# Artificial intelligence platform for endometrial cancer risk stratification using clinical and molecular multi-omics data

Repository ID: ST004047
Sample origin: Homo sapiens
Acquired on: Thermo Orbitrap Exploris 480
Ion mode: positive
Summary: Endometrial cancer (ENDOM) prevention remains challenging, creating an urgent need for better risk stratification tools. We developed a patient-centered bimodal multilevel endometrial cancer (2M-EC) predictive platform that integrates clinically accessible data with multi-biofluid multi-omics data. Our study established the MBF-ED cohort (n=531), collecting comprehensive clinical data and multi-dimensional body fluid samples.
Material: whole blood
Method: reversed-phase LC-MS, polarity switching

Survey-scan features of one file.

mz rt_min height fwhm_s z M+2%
82.537 3.33 2.3e6 7 - -
91.054 3.33 4.6e5 7 - -
80.050 3.34 1.8e6 4 - -
157.083 3.37 5.8e5 12 - -
244.154 3.37 5.8e5 7 - -
173.985 3.39 5.0e6 123 - -
124.024 3.39 3.8e6 9 - -
82.537 3.39 2.6e6 3 - -
177.981 3.39 4.7e5 180 - -
87.004 3.40 6.2e5 81 - -
156.978 3.40 5.4e5 41 - -
84.081 3.41 1.4e6 23 - -
71.530 3.41 7.8e5 33 - -
80.034 3.41 4.6e5 9 - -
118.123 3.42 3.9e6 12 - -
341.020 3.43 9.4e5 13 - -
512.236 3.43 7.1e5 5 - -
130.159 3.44 5.6e6 4 1 -
287.088 3.44 5.1e6 13 1 17
325.047 3.44 2.4e6 14 1 -
243.053 3.44 2.1e6 5 - -
309.070 3.44 1.4e6 14 - -
453.138 3.44 1.0e6 4 1 -
403.066 3.44 7.5e5 15 - -
419.043 3.44 6.9e5 12 - -
511.985 3.44 6.1e5 3 - -
305.098 3.44 4.8e5 7 - -
550.099 3.45 4.4e6 7 1 -
261.055 3.45 4.3e6 7 1 -
431.156 3.45 3.2e6 4 1 -
160.076 3.45 2.4e6 4 1 -
319.037 3.45 2.2e6 7 1 21
469.116 3.45 2.0e6 5 1 -
572.081 3.45 1.9e6 13 1 -
143.072 3.45 1.8e6 5 - -
463.106 3.45 1.8e6 4 1 -
142.065 3.45 1.7e6 5 - -
635.246 3.45 1.5e6 3 - -
130.065 3.45 1.4e6 6 - -
115.054 3.45 1.3e6 4 - -
651.224 3.45 1.3e6 3 - -
265.035 3.45 1.3e6 5 - -
754.188 3.45 1.1e6 4 - -
270.061 3.45 1.0e6 7 - -
792.136 3.45 9.4e5 4 - -
485.088 3.45 8.9e5 3 - -
284.071 3.45 8.6e5 7 - -
606.056 3.45 8.2e5 5 - -
243.044 3.45 7.7e5 5 - -
409.187 3.45 6.9e5 4 - -
203.150 3.45 6.4e5 13 - -
288.072 3.45 5.9e5 6 - -
798.141 3.45 5.7e5 3 - -
689.172 3.45 5.5e5 3 - -
776.167 3.45 5.2e5 4 - -
475.133 3.45 5.2e5 5 - -
673.203 3.45 4.9e5 5 - -
344.058 3.45 4.9e5 41 - -
217.065 3.45 4.4e5 5 - -
281.009 3.45 4.2e5 5 - -
132.081 3.47 4.5e6 5 1 -
373.108 3.47 1.6e6 5 - -
117.057 3.47 1.1e6 5 - -
91.054 3.47 9.9e5 4 - -
279.065 3.47 8.4e5 9 - -
210.053 3.47 7.4e5 5 - -
695.187 3.47 7.2e5 3 - -
206.095 3.47 5.9e5 6 - -
679.211 3.47 5.3e5 3 - -
343.057 3.47 4.6e5 7 - -
96.006 3.47 4.2e5 6 - -
80.050 3.48 2.4e6 9 - -
594.063 3.48 6.6e5 5 - -
389.079 3.48 5.7e5 3 - -
379.111 3.48 5.6e5 7 - -
275.110 3.48 5.1e5 4 - -
221.092 3.48 4.4e5 13 - -
126.091 3.49 2.4e6 3 - -
90.526 3.49 2.2e6 15 - -
88.112 3.49 1.2e6 19 - -
395.089 3.49 1.1e6 5 - -
357.129 3.49 8.2e5 5 - -
223.084 3.49 7.8e5 4 - -
526.783 3.49 5.7e5 3 - -
125.107 3.50 1.0e6 4 - -
306.102 3.50 7.8e5 4 - -
268.104 3.50 6.3e5 5 - -
379.525 3.50 5.0e5 3 - -
568.783 3.50 4.8e5 2 - -
296.214 3.51 5.1e5 3 - -
725.404 3.51 4.6e5 3 - -
176.074 3.52 7.5e5 6 - -
302.020 3.53 4.0e6 171 - -
483.939 3.53 1.1e6 3 - -
198.056 3.53 9.5e5 3 - -
180.088 3.53 8.9e5 3 - -
334.112 3.53 8.7e5 3 - -
440.748 3.53 5.1e5 3 2 -
718.376 3.53 4.6e5 3 - -
70.013 3.54 4.4e6 13 - -
102.091 3.54 1.0e6 19 - -
111.984 3.54 9.7e5 105 - -
157.975 3.54 9.0e5 183 - -
153.979 3.54 8.6e5 62 - -
344.014 3.54 6.8e5 64 - -
316.096 3.54 6.7e5 4 - -
367.150 3.54 5.9e5 11 - -
384.115 3.54 5.5e5 3 - -
792.369 3.54 5.2e5 3 - -
101.008 3.55 8.5e5 23 - -
692.378 3.55 7.0e5 3 - -
330.677 3.55 6.0e5 4 2 -
335.124 3.55 5.0e5 4 - -
350.121 3.55 4.1e5 5 - -
660.346 3.56 9.3e5 3 1 -
328.139 3.56 8.7e5 5 - -
268.152 3.56 5.3e5 5 - -
261.131 3.58 3.4e6 5 1 -
324.001 3.58 2.4e6 299 - -
239.149 3.58 1.8e6 5 1 -
500.267 3.58 1.7e6 4 3 -
158.117 3.58 6.6e5 5 - -
277.105 3.58 4.9e5 4 - -
159.970 3.58 4.1e5 171 - -
387.201 3.59 7.6e5 4 2 -
129.055 3.59 6.1e5 3 - -
773.393 3.59 5.6e5 5 - -
258.030 3.59 5.2e5 156 - -
333.144 3.60 8.0e5 4 1 -
496.275 3.60 5.1e5 3 - -
328.084 3.60 4.5e5 5 - -
197.128 3.60 4.2e5 6 - -
464.764 3.61 2.1e6 4 2 -
80.050 3.61 2.1e6 20 - -
691.383 3.61 4.8e5 3 - -
512.785 3.62 1.6e6 4 2 -
84.081 3.62 1.5e6 8 - -
261.144 3.62 9.6e5 8 - -
317.149 3.62 6.5e5 5 - -
415.026 3.62 4.3e5 23 - -
345.017 3.63 4.7e5 21 - -
409.242 3.64 9.8e5 4 3 -
613.359 3.64 8.2e5 3 2 -
705.030 3.64 6.3e5 5 3 -
474.763 3.64 5.6e5 10 - -
414.738 3.64 4.1e5 3 - -
183.099 3.65 5.8e5 7 - -
355.057 3.66 7.7e5 4 - -
201.033 3.66 4.2e5 4 - -
488.319 3.67 1.4e6 3 1 -
333.023 3.67 9.6e5 20 - -
288.203 3.67 6.4e5 4 - -
244.663 3.67 5.3e5 3 - -
247.049 3.67 5.1e5 11 - -
390.194 3.67 4.3e5 4 - -
379.203 3.69 3.9e6 4 2 -
757.398 3.69 2.8e6 4 1 14
269.031 3.69 1.9e6 18 - -
113.964 3.69 1.2e6 40 - -
251.020 3.69 9.5e5 12 - -
642.336 3.69 7.5e5 4 1 -
779.381 3.69 6.4e5 6 1 -
228.054 3.69 5.6e5 11 - -
191.008 3.69 5.5e5 6 - -
327.079 3.69 5.1e5 7 - -
266.993 3.69 5.0e5 16 - -
473.107 3.69 4.2e5 10 - -
124.024 3.70 3.1e6 15 1 -
97.991 3.70 1.8e6 26 - -
339.072 3.70 1.1e6 5 1 -
409.009 3.70 5.9e5 9 - -
253.053 3.70 5.1e5 15 - -
201.110 3.70 4.2e5 8 - -
82.537 3.71 3.6e6 108 - -
283.175 3.71 2.4e6 5 - -
300.202 3.71 6.4e5 4 - -
156.978 3.71 4.8e5 70 - -
305.157 3.72 2.8e6 4 1 -
475.261 3.72 1.1e6 4 - -
237.073 3.72 8.9e5 3 - -
633.011 3.72 6.9e5 5 3 -
321.131 3.72 4.9e5 4 - -
475.013 3.73 8.3e5 10 2 -
295.129 3.74 7.8e5 6 - -
262.201 3.74 7.5e5 4 - -
114.091 3.75 1.3e6 5 - -
529.399 3.75 1.3e6 3 1 -
265.204 3.75 1.3e6 3 2 -
218.175 3.75 7.6e5 3 - -
671.846 3.75 5.7e5 4 2 -
245.186 3.76 1.6e6 4 1 -
500.595 3.76 1.1e6 4 3 -
750.388 3.76 4.3e5 3 - -
195.063 3.76 4.2e5 4 - -
247.144 3.77 6.3e6 3 1 -
269.126 3.77 5.8e6 4 1 -
285.100 3.77 2.5e6 3 1 9
210.052 3.77 4.6e5 4 - -
88.112 3.79 1.8e6 17 - -
258.170 3.81 6.9e5 4 - -
